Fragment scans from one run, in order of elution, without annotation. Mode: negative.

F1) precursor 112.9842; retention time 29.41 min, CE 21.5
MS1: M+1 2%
msms <- data.frame(mz = c(59.0487, 68.9942, 112.9842),
  I = c(2, 100, 10))

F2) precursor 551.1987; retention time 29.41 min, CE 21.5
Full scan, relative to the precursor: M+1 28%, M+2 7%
msms <- data.frame(mz = c(68.9942, 112.9842),
  I = c(12, 100))

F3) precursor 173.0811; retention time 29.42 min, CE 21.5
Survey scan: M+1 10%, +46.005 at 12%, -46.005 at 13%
msms <- data.frame(mz = c(59.0122, 70.0742, 76.9574, 78.9530, 85.0276, 91.9133, 94.9192, 99.9244, 100.9250, 100.9316, 111.0442, 111.0802, 112.9842, 116.9273, 127.1114, 128.8803, 129.0547, 129.0908, 129.8780, 145.0862, 156.8938, 173.0810),
  I = c(5, 19, 6, 7, 2, 2, 2, 3, 2, 2, 2, 64, 17, 3, 3, 4, 2, 4, 11, 2, 3, 100))

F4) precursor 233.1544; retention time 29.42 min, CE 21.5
msms <- data.frame(mz = c(97.0645, 100.9249, 112.9842, 137.0031, 138.9988, 157.8844, 158.8940, 159.0658, 159.8922, 163.0549, 176.9413, 188.9423, 189.9424, 200.8660, 200.9402, 201.8645, 201.9408, 207.8795, 233.1554),
  I = c(2, 2, 21, 3, 53, 2, 2, 4, 3, 1, 2, 6, 1, 6, 7, 5, 9, 1, 100))

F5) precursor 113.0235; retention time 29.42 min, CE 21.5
msms <- data.frame(mz = c(59.0487, 68.9942),
  I = c(2, 100))

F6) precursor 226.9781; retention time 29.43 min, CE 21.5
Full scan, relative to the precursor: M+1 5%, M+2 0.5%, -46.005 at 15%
msms <- data.frame(mz = c(68.9942, 112.9842),
  I = c(7, 100))

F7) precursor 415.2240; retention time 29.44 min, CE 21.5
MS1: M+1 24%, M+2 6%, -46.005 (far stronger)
msms <- data.frame(mz = c(69.8974, 112.9840, 118.9131, 218.1924, 219.2705),
  I = c(48, 83, 46, 52, 100))

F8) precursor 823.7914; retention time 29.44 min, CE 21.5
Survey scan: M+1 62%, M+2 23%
msms <- data.frame(mz = c(364.2488, 730.0317, 779.7968, 823.7912),
  I = c(1, 1, 2, 100))

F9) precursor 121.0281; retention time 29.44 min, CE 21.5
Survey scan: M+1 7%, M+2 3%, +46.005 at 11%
msms <- data.frame(mz = c(51.0096, 51.5757, 61.6260, 69.6860, 69.6902, 94.0284, 106.5699, 121.0282),
  I = c(2, 1, 2, 4, 20, 6, 2, 100))

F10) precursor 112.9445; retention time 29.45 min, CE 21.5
msms <- data.frame(mz = c(59.0486, 68.9942),
  I = c(2, 100))

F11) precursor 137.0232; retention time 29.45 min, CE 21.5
msms <- data.frame(mz = c(93.0331, 93.0444, 108.0199, 137.0232),
  I = c(97, 19, 20, 100))

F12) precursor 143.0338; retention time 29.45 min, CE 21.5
msms <- data.frame(mz = c(61.0876, 61.9867, 71.0749, 71.0790, 75.0068, 99.0437, 113.9247),
  I = c(25, 89, 100, 70, 26, 67, 75))

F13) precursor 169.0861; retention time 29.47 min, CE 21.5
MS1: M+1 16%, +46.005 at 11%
msms <- data.frame(mz = c(71.0486, 97.0277, 97.0643, 125.0592, 125.0959, 126.0995, 132.8665, 134.8641, 134.8933, 169.0860),
  I = c(10, 3, 4, 8, 100, 3, 4, 11, 3, 35))

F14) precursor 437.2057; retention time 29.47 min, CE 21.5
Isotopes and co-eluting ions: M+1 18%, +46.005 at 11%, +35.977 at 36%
msms <- data.frame(mz = c(68.9942, 112.9842),
  I = c(8, 100))

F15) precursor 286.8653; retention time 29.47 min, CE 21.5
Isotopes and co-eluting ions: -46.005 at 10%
msms <- data.frame(mz = c(71.0227, 112.9841, 160.8877, 254.8548, 254.8753, 255.8744, 270.1602, 286.8659),
  I = c(9, 9, 13, 2, 100, 4, 3, 4))

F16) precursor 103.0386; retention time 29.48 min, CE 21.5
msms <- data.frame(mz = c(57.0331, 59.0487, 61.9869, 88.9361, 103.0388),
  I = c(100, 20, 21, 5, 28))

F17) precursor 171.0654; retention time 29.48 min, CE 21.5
msms <- data.frame(mz = c(67.0377, 68.9942, 74.9604, 76.9560, 102.9554, 109.0646, 111.0799, 112.9842, 127.0751, 127.1116, 136.8612, 171.0651),
  I = c(3, 12, 30, 52, 7, 7, 6, 100, 69, 9, 5, 30))

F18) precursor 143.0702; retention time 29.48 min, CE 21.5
msms <- data.frame(mz = c(54.8907, 61.9868, 93.9755, 99.0434, 113.9250, 138.8179, 143.0700),
  I = c(29, 100, 29, 63, 39, 32, 52))

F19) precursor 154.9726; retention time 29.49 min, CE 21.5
msms <- data.frame(mz = c(58.9899, 60.9856, 68.9942, 112.9842, 154.9729),
  I = c(12, 28, 18, 100, 3))

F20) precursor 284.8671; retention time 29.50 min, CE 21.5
msms <- data.frame(mz = c(112.9842, 158.8895, 252.8769, 284.8673),
  I = c(9, 10, 100, 3))

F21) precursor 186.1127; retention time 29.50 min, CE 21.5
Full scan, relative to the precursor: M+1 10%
msms <- data.frame(mz = c(59.0121, 74.9742, 112.9841, 115.0386, 115.9193, 125.0958, 142.0940, 142.8968, 158.8921, 161.9874, 169.0858, 186.1126),
  I = c(2, 1, 2, 2, 1, 61, 3, 8, 17, 1, 2, 100))

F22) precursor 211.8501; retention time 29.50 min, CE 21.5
msms <- data.frame(mz = c(118.9228, 179.8583, 180.8583, 211.8486),
  I = c(3, 100, 48, 13))

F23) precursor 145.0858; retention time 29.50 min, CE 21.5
msms <- data.frame(mz = c(83.0487, 99.0800, 99.9244, 100.9321, 101.0593, 101.9322, 113.1373, 115.9193, 116.9195, 116.9270, 127.0389, 145.0857),
  I = c(25, 14, 6, 39, 23, 6, 3, 100, 7, 3, 4, 26))

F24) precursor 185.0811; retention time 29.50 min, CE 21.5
msms <- data.frame(mz = c(68.0661, 74.9015, 88.8737, 97.0644, 111.8948, 123.0799, 125.0959, 138.8885, 139.8887, 140.8987, 141.0908, 141.8817, 151.8644, 156.8938, 167.0694, 185.0810),
  I = c(4, 4, 5, 6, 5, 10, 35, 7, 5, 58, 67, 4, 4, 100, 5, 61))

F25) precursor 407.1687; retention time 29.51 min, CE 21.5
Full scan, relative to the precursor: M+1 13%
msms <- data.frame(mz = c(58.0830, 68.9940, 71.0748, 71.0793, 71.0825, 75.8744, 90.8666, 112.9842, 243.1285),
  I = c(3, 7, 9, 6, 6, 3, 4, 100, 3))

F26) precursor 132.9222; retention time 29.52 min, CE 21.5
msms <- data.frame(mz = c(100.9322, 115.9193, 116.9194, 132.9222),
  I = c(7, 100, 5, 15))

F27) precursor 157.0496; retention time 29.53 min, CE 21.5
msms <- data.frame(mz = c(53.8986, 71.0738, 71.0780, 71.0813, 89.0230, 95.0483, 98.9377, 99.9242, 111.0026, 113.0593, 113.9248, 114.9883, 149.1853, 157.0495),
  I = c(3, 7, 9, 7, 19, 3, 37, 6, 5, 47, 100, 3, 3, 15))

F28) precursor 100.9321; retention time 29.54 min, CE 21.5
msms <- data.frame(mz = c(57.0330, 62.9453, 64.8907, 100.9321),
  I = c(3, 1, 2, 100))

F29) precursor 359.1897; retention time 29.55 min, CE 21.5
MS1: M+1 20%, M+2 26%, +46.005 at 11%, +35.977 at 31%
msms <- data.frame(mz = c(96.9430, 112.9842, 233.1657, 334.2036),
  I = c(20, 63, 100, 24))

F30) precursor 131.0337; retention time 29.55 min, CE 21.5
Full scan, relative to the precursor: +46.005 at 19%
msms <- data.frame(mz = c(50.9355, 70.9277, 70.9319, 85.0643, 87.0436, 99.9241, 113.9247, 131.0341),
  I = c(11, 23, 37, 36, 100, 18, 37, 55))

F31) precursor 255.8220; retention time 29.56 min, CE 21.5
msms <- data.frame(mz = c(69.9468, 112.9841, 154.9765, 159.2068, 161.8885, 197.8326, 211.9391, 219.8448, 255.8221),
  I = c(23, 26, 3, 2, 35, 2, 4, 100, 16))

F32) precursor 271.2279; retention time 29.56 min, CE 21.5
msms <- data.frame(mz = c(59.0123, 68.9941, 71.0569, 112.9842, 271.2278),
  I = c(2, 4, 4, 100, 77))

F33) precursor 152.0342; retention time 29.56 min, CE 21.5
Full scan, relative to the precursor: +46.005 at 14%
msms <- data.frame(mz = c(71.0738, 71.0785, 71.0818, 108.0439, 109.0647, 120.8952, 122.0361, 152.0342),
  I = c(9, 7, 6, 10, 3, 4, 4, 100))

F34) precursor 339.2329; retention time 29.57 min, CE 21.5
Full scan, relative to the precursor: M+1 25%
msms <- data.frame(mz = c(163.1115, 339.2329),
  I = c(4, 100))

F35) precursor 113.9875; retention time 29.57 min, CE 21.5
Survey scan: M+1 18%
msms <- data.frame(mz = c(57.0331, 59.0487, 68.9942, 69.9976, 97.9302, 113.9875),
  I = c(3, 6, 100, 95, 3, 16))

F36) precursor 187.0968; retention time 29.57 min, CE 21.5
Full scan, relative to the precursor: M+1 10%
msms <- data.frame(mz = c(59.0122, 99.9242, 100.9322, 112.9839, 115.9193, 116.9273, 125.0958, 126.0993, 142.8970, 143.0707, 143.8978, 158.8921, 159.8930, 169.0860, 187.0969),
  I = c(3, 4, 2, 1, 2, 2, 53, 3, 7, 2, 8, 11, 14, 2, 100))

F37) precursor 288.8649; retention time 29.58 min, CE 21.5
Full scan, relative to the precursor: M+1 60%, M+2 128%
msms <- data.frame(mz = c(162.8873, 256.8749, 288.8652),
  I = c(10, 100, 4))

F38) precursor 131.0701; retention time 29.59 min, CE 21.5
msms <- data.frame(mz = c(71.0997, 76.0854, 85.0643, 87.0436, 99.9244, 113.9247, 131.0700),
  I = c(44, 8, 49, 100, 15, 37, 69))

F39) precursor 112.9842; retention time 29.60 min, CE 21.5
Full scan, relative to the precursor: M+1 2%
msms <- data.frame(mz = c(59.0487, 68.9942, 112.9842),
  I = c(2, 100, 10))

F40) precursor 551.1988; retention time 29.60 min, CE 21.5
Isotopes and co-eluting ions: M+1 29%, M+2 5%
msms <- data.frame(mz = c(68.9942, 112.9842),
  I = c(9, 100))

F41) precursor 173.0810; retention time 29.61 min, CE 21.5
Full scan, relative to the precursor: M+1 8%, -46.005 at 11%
msms <- data.frame(mz = c(59.0122, 70.0723, 70.0766, 71.0124, 76.9575, 78.9529, 111.0802, 112.9844, 123.1423, 127.1112, 128.8800, 129.0544, 129.0905, 129.8782, 155.0699, 173.0810),
  I = c(5, 11, 6, 2, 4, 7, 63, 11, 2, 3, 4, 5, 4, 9, 3, 100))

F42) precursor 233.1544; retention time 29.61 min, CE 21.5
msms <- data.frame(mz = c(58.0714, 81.9189, 97.0644, 112.9841, 115.9194, 116.9193, 120.0808, 137.0030, 138.9987, 144.9514, 157.8846, 158.8930, 159.0651, 159.8925, 188.9417, 200.8651, 200.9398, 201.8635, 201.9396, 233.1552),
  I = c(1, 1, 3, 18, 1, 1, 2, 4, 56, 1, 2, 2, 6, 2, 8, 7, 8, 3, 8, 100))

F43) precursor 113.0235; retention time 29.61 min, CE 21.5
msms <- data.frame(mz = c(59.0487, 68.9942),
  I = c(2, 100))

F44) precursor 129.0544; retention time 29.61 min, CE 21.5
msms <- data.frame(mz = c(50.0447, 61.9867, 65.8827, 85.0281, 90.8987, 99.9247, 101.0232, 101.0454, 102.9683, 120.8497, 129.0542),
  I = c(11, 34, 12, 100, 13, 12, 30, 12, 13, 12, 34))

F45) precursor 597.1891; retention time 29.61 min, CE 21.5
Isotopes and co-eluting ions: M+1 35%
msms <- data.frame(mz = c(78.0459, 79.0228, 83.8866, 100.9322, 101.9774, 112.9842, 115.9194, 158.9744, 209.0280),
  I = c(4, 3, 3, 17, 4, 15, 45, 100, 4))

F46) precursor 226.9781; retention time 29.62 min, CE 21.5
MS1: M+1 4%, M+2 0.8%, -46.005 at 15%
msms <- data.frame(mz = c(68.9942, 112.9842),
  I = c(8, 100))

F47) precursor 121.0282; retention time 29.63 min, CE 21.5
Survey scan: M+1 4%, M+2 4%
msms <- data.frame(mz = c(52.9559, 61.9836, 62.0339, 62.0372, 87.8999, 94.0283, 121.0282),
  I = c(1, 2, 2, 2, 2, 7, 100))

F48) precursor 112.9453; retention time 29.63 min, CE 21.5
msms <- data.frame(mz = c(68.9942),
  I = c(100))

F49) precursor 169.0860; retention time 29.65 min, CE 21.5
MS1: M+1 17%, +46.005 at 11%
msms <- data.frame(mz = c(58.0852, 71.0487, 73.9684, 81.0329, 97.0643, 123.0802, 125.0595, 125.0959, 126.0998, 134.8640, 134.8931, 141.0913, 163.1370, 169.0860),
  I = c(3, 10, 2, 2, 8, 5, 9, 100, 2, 9, 4, 3, 2, 50))

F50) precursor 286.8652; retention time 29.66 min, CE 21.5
msms <- data.frame(mz = c(112.9844, 160.8874, 254.8753, 286.8646),
  I = c(10, 12, 100, 5))

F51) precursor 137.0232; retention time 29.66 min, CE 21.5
msms <- data.frame(mz = c(93.0330, 93.0441, 108.0203, 137.0232),
  I = c(100, 13, 18, 98))

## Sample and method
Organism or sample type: Solanum lycopersicum
Instrument: Thermo Q Exactive Plus Orbitrap
Study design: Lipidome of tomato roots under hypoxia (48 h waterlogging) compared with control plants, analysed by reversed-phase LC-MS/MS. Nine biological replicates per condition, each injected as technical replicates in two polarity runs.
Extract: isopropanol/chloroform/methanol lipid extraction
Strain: Moneymaker
Material: roots
Treatment: control (no waterlogging)
Method: C30 reversed phase, negative mode
Title: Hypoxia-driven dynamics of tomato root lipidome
